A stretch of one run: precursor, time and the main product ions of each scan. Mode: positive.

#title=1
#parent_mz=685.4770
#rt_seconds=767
131.0693 = 99
133.0900 = 87
157.0829 = 87
157.0911 = 261
171.1005 = 352
191.9226 = 99
212.1862 = 127
213.1181 = 142
227.1292 = 688
228.1396 = 119
255.0858 = 95
276.1650 = 79
287.1659 = 138
296.1604 = 150
307.0830 = 83
340.2905 = 130
383.1990 = 152
383.2117 = 730
384.2129 = 87
385.2109 = 123
401.2195 = 832
476.9529 = 79
497.3823 = 645
498.3730 = 79
498.3966 = 83
511.3811 = 79
511.4007 = 210
512.4122 = 111
550.8075 = 87
582.4227 = 115
621.7225 = 87
649.3789 = 103
650.4715 = 91
667.4794 = 1000
668.4666 = 241
668.4893 = 203

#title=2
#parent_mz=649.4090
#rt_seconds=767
117.0926 = 76
175.1321 = 117
184.8909 = 57
234.2325 = 60
247.1539 = 62
249.1212 = 122
279.0416 = 73
283.2611 = 57
297.2813 = 49
303.2307 = 54
390.2504 = 54
405.6755 = 57
413.2765 = 52
449.2158 = 54
475.7249 = 52
491.4244 = 82
496.1624 = 49
523.3737 = 158
543.3615 = 95
549.3565 = 71
594.3393 = 92
605.2728 = 49
622.4059 = 49
633.5056 = 60
649.4105 = 1000

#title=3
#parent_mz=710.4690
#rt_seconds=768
59.0470 = 42
59.0516 = 74
115.0715 = 38
115.0767 = 85
117.0947 = 122
123.1170 = 51
147.1043 = 42
210.1555 = 38
225.1643 = 44
226.1465 = 65
230.1876 = 59
275.1441 = 38
281.8574 = 51
283.2543 = 40
285.2229 = 51
318.9402 = 46
323.3082 = 42
327.1732 = 49
373.1245 = 46
389.2665 = 55
427.8033 = 74
429.3448 = 38
454.2622 = 49
507.3762 = 51
527.4948 = 42
536.5121 = 38
551.3383 = 51
565.4810 = 82
589.3350 = 51
610.9033 = 38
647.4517 = 44
654.3715 = 38
674.5883 = 44
693.5112 = 99
694.3080 = 42
710.4691 = 1000

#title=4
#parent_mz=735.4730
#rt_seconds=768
133.0845 = 107
177.1116 = 107
257.8315 = 164
274.8519 = 194
279.0688 = 97
302.1540 = 189
307.1912 = 123
307.2719 = 138
310.2804 = 153
323.1555 = 97
335.1749 = 113
386.0077 = 97
395.0629 = 92
408.2425 = 107
410.2058 = 92
451.1946 = 92
467.3812 = 107
478.3239 = 92
490.6723 = 92
514.8471 = 92
540.4681 = 215
570.7450 = 102
572.4472 = 102
573.4372 = 92
577.3307 = 92
619.4341 = 194
679.5142 = 123
689.4116 = 97
692.9524 = 118
712.8964 = 373
729.3533 = 92
735.4771 = 1000

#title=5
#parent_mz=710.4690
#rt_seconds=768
117.0737 = 39
117.0907 = 37
150.0939 = 41
157.1067 = 53
171.1978 = 68
173.1194 = 53
175.0732 = 59
186.1048 = 117
186.1269 = 51
260.1497 = 45
277.1053 = 41
365.2091 = 37
367.3054 = 37
413.3590 = 72
446.3674 = 41
459.2763 = 37
498.4191 = 82
509.3898 = 49
535.3627 = 37
541.5012 = 43
567.4717 = 145
597.3918 = 53
603.3917 = 37
609.3938 = 55
610.4601 = 43
620.3931 = 43
625.3426 = 45
647.3857 = 39
669.9840 = 41
672.4494 = 61
675.3457 = 41
677.4529 = 92
710.4767 = 1000

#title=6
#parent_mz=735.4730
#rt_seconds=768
95.0873 = 75
131.0921 = 46
137.1005 = 53
182.2004 = 51
195.1068 = 90
217.1147 = 57
226.9475 = 44
309.0892 = 42
315.1394 = 62
335.2207 = 40
357.1424 = 40
406.1384 = 40
421.2195 = 62
435.3276 = 46
436.2773 = 57
456.3461 = 40
482.2901 = 141
497.3079 = 68
516.3399 = 57
530.0172 = 40
533.3493 = 46
562.3924 = 51
571.1166 = 44
590.9708 = 46
593.3619 = 40
650.4591 = 40
659.2426 = 49
679.0903 = 62
691.4671 = 40
691.5750 = 40
735.4656 = 1000

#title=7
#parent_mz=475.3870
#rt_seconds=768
93.0461 = 156
121.0984 = 233
201.0546 = 164
224.0944 = 216
252.0477 = 182
261.0778 = 311
293.2079 = 182
306.0532 = 424
307.1115 = 640
313.1830 = 233
349.2368 = 156
363.1889 = 588
410.8981 = 182
417.3611 = 350
417.3787 = 1000
418.3629 = 333
418.3815 = 574
418.4007 = 290
419.3897 = 156
429.3689 = 164
430.0104 = 190
434.3902 = 216
435.2892 = 251
435.3262 = 207
439.3373 = 510
447.2425 = 164
447.3408 = 182
448.2674 = 156
457.3934 = 173
458.2563 = 259

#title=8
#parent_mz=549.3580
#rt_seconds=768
117.9638 = 400
123.1219 = 300
128.0752 = 271
138.1298 = 257
167.0950 = 443
173.0957 = 271
193.0917 = 357
223.1192 = 257
247.2033 = 257
265.1125 = 257
304.2761 = 257
329.1756 = 329
335.2784 = 529
342.0139 = 300
349.0732 = 386
354.3408 = 257
366.0646 = 329
368.9443 = 485
379.2958 = 329
417.2475 = 500
428.0007 = 271
434.4152 = 1000
447.3524 = 257
460.3685 = 357
466.9669 = 343
471.2334 = 443
478.2757 = 457
513.4698 = 357
539.0895 = 314

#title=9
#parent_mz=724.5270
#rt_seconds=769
110.1002 = 181
117.0622 = 137
133.0823 = 170
138.0891 = 318
142.0859 = 247
156.0982 = 136
156.1059 = 221
163.1508 = 154
213.1157 = 170
217.1192 = 143
224.1616 = 357
238.1835 = 950
239.1793 = 137
239.2373 = 143
270.1979 = 137
368.2145 = 544
388.9880 = 137
438.2316 = 247
452.3234 = 132
455.3464 = 368
468.2975 = 1000
468.3135 = 631
469.2995 = 318
469.3389 = 199
469.3672 = 455
470.3894 = 159
536.4640 = 242
550.4371 = 330
551.4440 = 225
551.4619 = 132
564.4772 = 483
565.4776 = 247
569.4664 = 242
591.7140 = 187
680.5455 = 170
685.2101 = 159

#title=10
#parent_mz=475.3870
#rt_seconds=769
71.0495 = 118
73.0522 = 183
89.0616 = 137
100.1104 = 157
109.0980 = 118
147.0353 = 124
149.0312 = 320
151.1423 = 124
169.1551 = 118
192.1042 = 118
251.0397 = 118
252.1409 = 118
259.1071 = 268
288.0958 = 183
307.0997 = 118
307.1233 = 1000
319.0785 = 124
325.1796 = 157
333.1541 = 131
340.9464 = 118
361.1704 = 157
362.1722 = 137
363.1736 = 235
364.1631 = 170
364.1833 = 327
382.7034 = 150
401.3784 = 131
403.3711 = 124
417.3437 = 346
417.3784 = 498
417.4060 = 118
418.3857 = 431
420.2308 = 150
434.3576 = 333
435.3447 = 137
447.3000 = 490

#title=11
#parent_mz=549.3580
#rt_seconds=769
79.0563 = 716
85.1008 = 257
93.0265 = 352
93.0665 = 311
149.1024 = 554
153.0878 = 311
177.0898 = 352
189.9709 = 297
195.1364 = 406
210.1601 = 297
211.0879 = 243
211.1017 = 338
238.1792 = 270
265.1082 = 419
267.2745 = 608
273.0485 = 473
273.1714 = 352
285.2354 = 243
287.1284 = 500
330.3983 = 243
336.4027 = 689
343.2245 = 324
351.2473 = 406
381.1045 = 243
404.1841 = 270
423.2056 = 257
428.3160 = 270
429.2658 = 243
489.3983 = 460
509.3397 = 1000
512.4174 = 514
531.4813 = 419
532.4437 = 270

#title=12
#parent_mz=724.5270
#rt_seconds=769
124.0782 = 100
133.0928 = 137
138.0895 = 105
142.0825 = 108
152.1154 = 264
161.1346 = 74
213.1152 = 93
224.1575 = 164
224.1696 = 113
238.1739 = 512
238.1947 = 290
239.1906 = 108
245.1642 = 71
252.1961 = 427
312.2382 = 69
313.2787 = 96
462.9933 = 71
468.2977 = 1000
469.3018 = 96
469.3640 = 108
483.3732 = 113
487.3238 = 74
536.4366 = 159
542.2230 = 69
550.4419 = 189
551.4626 = 114
564.4632 = 100
565.4651 = 152
568.4741 = 69
606.4424 = 123
621.3496 = 123
666.4611 = 71
678.5436 = 78
702.4540 = 115
706.5261 = 282
707.5350 = 203

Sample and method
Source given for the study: cover crops
Preparation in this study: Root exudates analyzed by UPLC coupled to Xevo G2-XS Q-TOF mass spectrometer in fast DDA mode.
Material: root exudate
Dataset: CoverCrop RootExudates LCMS/MS DDA
Accession: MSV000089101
